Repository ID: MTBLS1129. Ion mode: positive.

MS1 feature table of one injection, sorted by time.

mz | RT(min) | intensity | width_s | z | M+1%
364.873 | 2.01 | 1.5e4 | 2 | 3 | 61
295.513 | 2.01 | 7.1e3 | 2 | - | -
136.062 | 2.01 | 4.5e4 | 2 | - | -
360.104 | 2.01 | 1.4e4 | 2 | - | -
177.954 | 2.01 | 1.3e4 | 20 | - | -
228.041 | 2.01 | 8.1e3 | 2 | - | -
398.082 | 2.01 | 6.7e3 | 2 | - | -
298.042 | 2.02 | 8.9e4 | 1 | - | -
279.093 | 2.02 | 5.7e4 | 2 | - | -
241.979 | 2.02 | 4.4e4 | 2 | - | -
316.053 | 2.02 | 3.3e4 | 1 | - | -
198.938 | 2.02 | 1.9e4 | 1 | - | -
188.919 | 2.02 | 1.7e4 | 2 | - | -
273.955 | 2.02 | 1.2e4 | 10 | - | -
151.034 | 2.02 | 1.1e4 | 16 | - | -
100.111 | 2.02 | 1.1e4 | 2 | - | -
77.037 | 2.02 | 1.0e4 | 2 | - | -
259.989 | 2.02 | 7.5e3 | 2 | - | -
370.730 | 2.03 | 1.4e4 | 2 | - | -
255.942 | 2.03 | 1.1e4 | 5 | - | -
290.941 | 2.03 | 6.7e3 | 6 | - | -
427.225 | 2.04 | 8.1e3 | 2 | 2 | 47
315.678 | 2.04 | 7.0e3 | 2 | - | -
326.144 | 2.04 | 6.7e3 | 1 | - | -
337.199 | 2.04 | 7.9e3 | 3 | 2 | 32
414.080 | 2.04 | 7.9e3 | 2 | - | -
348.102 | 2.04 | 7.5e3 | 2 | - | -
392.095 | 2.05 | 1.4e4 | 3 | - | -
135.029 | 2.05 | 7.7e3 | 2 | - | -
430.041 | 2.05 | 7.5e3 | 2 | - | -
472.238 | 2.05 | 1.1e4 | 3 | 1 | 25
566.766 | 2.06 | 7.5e3 | 2 | - | -
295.127 | 2.07 | 2.3e4 | 2 | 1 | 15
386.558 | 2.07 | 7.2e3 | 2 | 3 | 56
280.126 | 2.08 | 1.5e4 | 2 | - | -
255.945 | 2.08 | 1.1e4 | 3 | - | -
318.167 | 2.08 | 3.6e4 | 2 | 2 | 33
340.148 | 2.08 | 9.5e3 | 2 | 2 | 30
679.286 | 2.08 | 9.4e3 | 2 | - | -
635.326 | 2.08 | 8.9e3 | 2 | 1 | 31
290.945 | 2.09 | 6.8e3 | 13 | - | -
173.073 | 2.10 | 2.5e4 | 2 | 1 | 11
255.942 | 2.10 | 1.1e4 | 2 | - | -
279.089 | 2.11 | 7.6e3 | 2 | - | -
220.117 | 2.11 | 1.6e4 | 1 | - | -
230.141 | 2.12 | 8.5e4 | 2 | 1 | 12
352.152 | 2.12 | 9.5e3 | 3 | 2 | 35
659.326 | 2.12 | 7.7e3 | 2 | 1 | 30
255.945 | 2.13 | 1.1e4 | 2 | - | -
252.071 | 2.13 | 2.3e4 | 2 | 1 | 13
281.151 | 2.13 | 7.8e3 | 1 | - | -
300.691 | 2.14 | 1.4e4 | 1 | 2 | 34
578.304 | 2.14 | 8.2e3 | 2 | 1 | 29
425.683 | 2.14 | 8.2e3 | 2 | - | -
430.264 | 2.14 | 7.0e3 | 2 | - | -
424.194 | 2.15 | 4.1e4 | 2 | 2 | 39
803.410 | 2.15 | 1.1e4 | 2 | 1 | 37
413.202 | 2.15 | 1.0e4 | 2 | 2 | 56
402.213 | 2.15 | 1.0e4 | 2 | 2 | 38
139.017 | 2.15 | 8.8e3 | 124 | - | -
120.080 | 2.16 | 2.6e4 | 2 | 1 | 10
223.109 | 2.16 | 1.7e4 | 3 | - | -
247.128 | 2.16 | 1.6e4 | 2 | - | -
273.951 | 2.16 | 8.5e3 | 3 | - | -
431.535 | 2.17 | 1.2e4 | 2 | 3 | 60
635.801 | 2.17 | 9.6e3 | 2 | 2 | 66
218.151 | 2.17 | 7.3e3 | 3 | - | -
236.070 | 2.17 | 6.9e3 | 28 | - | -
255.942 | 2.18 | 1.1e4 | 5 | - | -
243.133 | 2.18 | 7.4e3 | 2 | - | -
408.881 | 2.19 | 5.0e4 | 2 | 3 | 61
167.012 | 2.19 | 1.4e4 | 13 | - | -
612.816 | 2.19 | 1.1e4 | 2 | 2 | 59
302.412 | 2.19 | 9.8e3 | 2 | - | -
302.663 | 2.19 | 7.8e3 | 2 | - | -
490.785 | 2.19 | 7.2e3 | 2 | 2 | 64
410.725 | 2.19 | 9.5e3 | 2 | 2 | 40
421.531 | 2.19 | 9.3e3 | 2 | 3 | 58
343.127 | 2.19 | 8.5e3 | 2 | 2 | 32
207.110 | 2.20 | 1.7e4 | 2 | 1 | 12
378.210 | 2.20 | 8.0e3 | 2 | 2 | 45
273.955 | 2.21 | 8.5e3 | 4 | - | -
272.933 | 2.21 | 7.6e3 | 3 | - | -
432.701 | 2.22 | 1.3e4 | 2 | 2 | 50
334.160 | 2.22 | 7.1e3 | 3 | - | -
417.244 | 2.22 | 7.4e4 | 2 | 1 | 17
517.261 | 2.23 | 3.2e4 | 3 | 1 | 21
630.341 | 2.23 | 1.1e4 | 3 | 1 | 31
356.209 | 2.23 | 7.4e3 | 2 | 2 | 38
472.757 | 2.23 | 2.7e4 | 2 | 2 | 37
384.184 | 2.23 | 2.1e4 | 2 | 2 | 38
729.415 | 2.23 | 1.5e4 | 2 | 1 | 35
256.459 | 2.23 | 8.9e3 | 2 | 3 | 39
689.853 | 2.24 | 8.3e3 | 2 | 2 | 79
302.194 | 2.24 | 3.0e4 | 2 | 1 | 17
228.072 | 2.25 | 2.2e4 | 2 | - | -
499.097 | 2.25 | 1.3e4 | 2 | - | -
424.696 | 2.25 | 1.1e4 | 3 | 2 | 44
317.088 | 2.25 | 9.9e3 | 2 | - | -
350.045 | 2.25 | 8.8e3 | 2 | - | -
309.988 | 2.25 | 8.7e3 | 3 | - | -
218.151 | 2.25 | 8.5e3 | 5 | - | -
314.970 | 2.25 | 7.8e3 | 3 | - | -
231.017 | 2.25 | 7.8e3 | 3 | - | -
315.093 | 2.26 | 6.2e4 | 2 | - | -
244.050 | 2.26 | 5.8e4 | 2 | - | -
166.039 | 2.26 | 5.2e4 | 2 | 2 | 13
210.062 | 2.26 | 5.0e4 | 2 | 1 | 19
369.018 | 2.26 | 3.7e4 | 2 | 1 | 12
515.074 | 2.26 | 3.3e4 | 2 | 1 | 17
203.023 | 2.26 | 3.2e4 | 2 | 1 | 7
242.011 | 2.26 | 2.6e4 | 3 | - | -
208.027 | 2.26 | 2.3e4 | 2 | - | -
353.048 | 2.26 | 2.0e4 | 2 | - | -
113.523 | 2.26 | 1.9e4 | 2 | - | -
167.006 | 2.26 | 1.9e4 | 1 | - | -
169.045 | 2.26 | 1.4e4 | 3 | - | -
122.528 | 2.26 | 1.3e4 | 2 | - | -
157.034 | 2.26 | 1.1e4 | 2 | 2 | 16
104.518 | 2.26 | 9.9e3 | 2 | - | -
429.038 | 2.26 | 8.4e3 | 2 | - | -
466.986 | 2.26 | 8.3e3 | 2 | - | -
387.025 | 2.26 | 7.7e3 | 2 | - | -
586.336 | 2.26 | 7.6e3 | 2 | 2 | 58
756.461 | 2.26 | 6.8e3 | 2 | - | -
391.564 | 2.26 | 1.9e4 | 2 | 3 | 42
368.713 | 2.26 | 1.3e4 | 2 | - | -
378.734 | 2.26 | 7.9e3 | 3 | 2 | 46
491.274 | 2.26 | 7.7e3 | 2 | 3 | 81
532.286 | 2.26 | 7.6e3 | 2 | 1 | 33
266.648 | 2.26 | 7.0e3 | 1 | - | -
229.155 | 2.27 | 2.5e4 | 2 | - | -
545.286 | 2.27 | 1.4e4 | 2 | 1 | 27
449.728 | 2.27 | 1.4e4 | 2 | 2 | 53
476.756 | 2.27 | 1.4e4 | 2 | 2 | 49
318.175 | 2.27 | 1.0e4 | 2 | - | -
383.561 | 2.28 | 1.0e4 | 2 | 3 | 61
142.976 | 2.29 | 2.6e4 | 4 | - | -
255.942 | 2.29 | 1.1e4 | 3 | - | -
596.756 | 2.29 | 7.7e3 | 2 | 2 | 59
136.062 | 2.30 | 3.4e4 | 2 | 1 | 6
320.077 | 2.30 | 1.3e4 | 2 | - | -
239.149 | 2.30 | 1.1e4 | 3 | - | -
585.772 | 2.30 | 7.2e3 | 2 | 2 | 64
424.254 | 2.30 | 6.9e3 | 2 | - | -
330.201 | 2.30 | 1.2e4 | 3 | - | -
273.955 | 2.30 | 7.3e3 | 7 | - | -
494.510 | 2.31 | 1.1e4 | 2 | - | -
500.733 | 2.31 | 1.1e4 | 2 | - | -
375.186 | 2.31 | 8.8e3 | 3 | 1 | 27
571.061 | 2.31 | 8.3e3 | 2 | - | -
395.408 | 2.31 | 7.4e3 | 2 | - | -
393.973 | 2.31 | 3.6e4 | 2 | 2 | 41
524.961 | 2.31 | 3.4e4 | 2 | 3 | 87
453.581 | 2.31 | 2.5e4 | 2 | 3 | 56
494.262 | 2.31 | 1.7e4 | 2 | - | -
568.744 | 2.31 | 1.5e4 | 2 | 2 | 48
403.709 | 2.31 | 9.8e3 | 2 | - | -
395.610 | 2.31 | 7.5e3 | 2 | - | -
537.606 | 2.31 | 7.3e3 | 2 | 3 | 74
394.226 | 2.32 | 3.0e4 | 2 | - | -
557.753 | 2.32 | 1.6e4 | 2 | 2 | 56
589.300 | 2.32 | 1.1e4 | 2 | 2 | 70
447.993 | 2.32 | 2.9e4 | 2 | 2 | 49
596.984 | 2.32 | 1.9e4 | 2 | 3 | 102
348.175 | 2.32 | 1.0e4 | 3 | - | -
457.730 | 2.32 | 7.8e3 | 2 | - | -
457.475 | 2.32 | 7.1e3 | 2 | - | -
148.112 | 2.33 | 5.0e4 | 2 | 1 | 11
346.220 | 2.33 | 1.3e4 | 3 | - | -
205.097 | 2.33 | 6.2e4 | 2 | 1 | 10
170.060 | 2.33 | 5.7e4 | 2 | 1 | 11
485.359 | 2.33 | 5.2e4 | 2 | 1 | 23
159.092 | 2.33 | 3.6e4 | 2 | - | -
188.318 | 2.33 | 3.2e4 | 2 | - | -
132.080 | 2.33 | 3.1e4 | 2 | - | -
117.058 | 2.33 | 3.0e4 | 2 | - | -
115.053 | 2.33 | 2.9e4 | 2 | - | -
243.181 | 2.33 | 2.7e4 | 3 | 2 | 30
289.049 | 2.33 | 2.1e4 | 2 | - | -
142.065 | 2.33 | 1.8e4 | 2 | - | -
243.044 | 2.33 | 1.0e4 | 3 | - | -
443.242 | 2.33 | 8.8e3 | 2 | - | -
160.076 | 2.33 | 8.2e3 | 2 | - | -
373.000 | 2.33 | 7.4e3 | 2 | - | -
229.152 | 2.33 | 7.1e3 | 5 | - | -
622.078 | 2.34 | 4.4e4 | 2 | 2 | 89
498.064 | 2.34 | 2.9e4 | 2 | - | -
497.864 | 2.34 | 2.3e4 | 3 | - | -
498.264 | 2.34 | 2.0e4 | 2 | - | -
130.064 | 2.34 | 1.9e4 | 2 | 1 | 14
227.078 | 2.34 | 1.7e4 | 2 | - | -
505.649 | 2.34 | 1.1e4 | 2 | - | -
306.038 | 2.34 | 9.7e3 | 2 | - | -
658.841 | 2.34 | 9.4e3 | 3 | 2 | 61
505.452 | 2.34 | 8.7e3 | 2 | - | -
505.855 | 2.34 | 7.8e3 | 2 | - | -
586.297 | 2.34 | 7.5e3 | 3 | 2 | 48
639.332 | 2.34 | 7.1e3 | 3 | - | -
442.992 | 2.34 | 1.2e4 | 3 | 2 | 47
